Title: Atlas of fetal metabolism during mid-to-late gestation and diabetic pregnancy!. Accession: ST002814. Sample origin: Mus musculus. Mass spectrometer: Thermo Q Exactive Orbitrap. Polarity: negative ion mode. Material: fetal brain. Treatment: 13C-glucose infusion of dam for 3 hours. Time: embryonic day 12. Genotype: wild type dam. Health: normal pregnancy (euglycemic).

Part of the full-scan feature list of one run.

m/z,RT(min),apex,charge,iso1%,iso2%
220.935,3.72,3.2e4,-,-,-
337.143,3.72,2.8e4,-,-,-
184.953,3.72,2.5e4,-,-,-
175.060,3.72,2.3e4,-,-,-
531.211,3.72,2.2e4,-,-,-
190.016,3.72,2.1e4,-,-,-
410.040,3.72,1.9e4,-,-,-
235.091,3.72,1.6e4,-,-,-
105.043,3.72,1.6e4,-,-,-
422.072,3.72,1.5e4,-,-,-
105.045,3.77,3.9e4,-,-,-
250.096,3.77,1.6e4,-,-,-
89.000,3.83,8.3e4,-,-,-
258.920,3.83,6.8e4,-,-,-
193.081,3.83,5.5e4,-,-,-
165.996,3.83,3.3e4,-,-,-
379.170,3.83,2.2e4,-,-,-
368.028,3.83,2.0e4,-,-,-
166.060,3.83,1.6e4,-,-,-
112.050,3.88,2.7e5,-,-,-
182.897,3.88,1.2e5,-,-,-
199.037,3.88,3.9e4,-,-,-
377.104,3.88,3.8e4,-,-,-
179.010,3.88,3.7e4,-,-,-
137.939,3.88,3.6e4,-,-,-
74.023,3.88,3.5e4,-,-,-
208.060,3.88,2.7e4,-,-,-
323.171,3.88,2.7e4,-,-,-
251.077,3.88,2.5e4,-,-,-
182.980,3.88,2.5e4,-,-,-
417.959,3.88,2.4e4,-,-,-
93.016,3.88,2.3e4,-,-,-
251.058,3.88,1.6e4,-,-,-
339.982,3.94,1.3e5,-,-,-
235.071,3.94,6.1e4,-,-,-
166.040,3.94,6.0e4,-,-,-
82.952,3.94,5.7e4,-,-,-
164.092,3.94,5.0e4,-,-,-
164.063,3.94,3.8e4,-,-,-
206.011,3.94,3.6e4,-,-,-
167.016,3.94,3.5e4,-,-,-
164.014,3.94,3.5e4,-,-,-
215.127,3.94,3.5e4,-,-,-
216.086,3.94,2.7e4,-,-,-
138.940,3.94,2.2e4,-,-,-
105.054,3.94,2.1e4,-,-,-
384.158,3.94,2.1e4,-,-,-
470.007,3.94,2.1e4,-,-,-
163.039,3.94,2.1e4,-,-,-
230.985,3.94,1.9e4,-,-,-
260.128,3.94,1.6e4,-,-,-
92.056,3.99,2.7e5,-,-,-
89.018,3.99,1.8e5,-,-,-
338.035,3.99,9.9e4,-,-,-
147.043,3.99,9.1e4,-,-,-
106.942,3.99,8.4e4,-,-,-
201.056,3.99,8.3e4,-,-,-
183.041,3.99,6.4e4,-,-,-
103.919,3.99,4.5e4,-,-,-
253.085,3.99,4.3e4,-,-,-
165.992,3.99,4.1e4,-,-,-
258.078,3.99,3.8e4,-,-,-
233.102,3.99,3.2e4,-,-,-
351.131,3.99,3.0e4,-,-,-
110.023,3.99,2.8e4,-,-,-
251.104,3.99,2.7e4,-,-,-
210.079,3.99,2.7e4,-,-,-
103.066,3.99,2.6e4,-,-,-
248.053,3.99,2.6e4,-,-,-
279.067,3.99,2.3e4,-,-,-
341.988,3.99,1.8e4,-,-,-
171.076,3.99,1.7e4,-,-,-
178.071,3.99,1.7e4,-,-,-
259.919,3.99,1.6e4,-,-,-
139.974,3.99,1.3e4,-,-,-
410.086,4.04,1.9e5,1,33,15
104.042,4.04,1.2e5,-,-,-
150.021,4.04,9.1e4,-,-,-
350.108,4.04,8.0e4,-,-,-
90.029,4.04,7.7e4,-,-,-
296.099,4.04,7.6e4,-,-,-
133.030,4.04,5.0e4,-,-,-
217.051,4.04,5.0e4,-,-,-
164.047,4.04,4.9e4,-,-,-
164.056,4.04,4.7e4,-,-,-
166.012,4.04,4.4e4,-,-,-
192.064,4.04,4.3e4,-,-,-
501.200,4.04,4.3e4,-,-,-
93.034,4.04,4.3e4,-,-,-
184.931,4.04,3.9e4,-,-,-
433.071,4.04,3.8e4,-,-,-
110.034,4.04,3.6e4,-,-,-
192.997,4.04,3.5e4,-,-,-
184.951,4.04,3.2e4,-,-,-
375.158,4.04,3.1e4,-,-,-
148.060,4.04,3.0e4,-,-,-
327.022,4.04,2.8e4,-,-,-
94.954,4.04,2.5e4,-,-,-
200.060,4.04,2.2e4,-,-,-
114.018,4.04,2.0e4,-,-,-
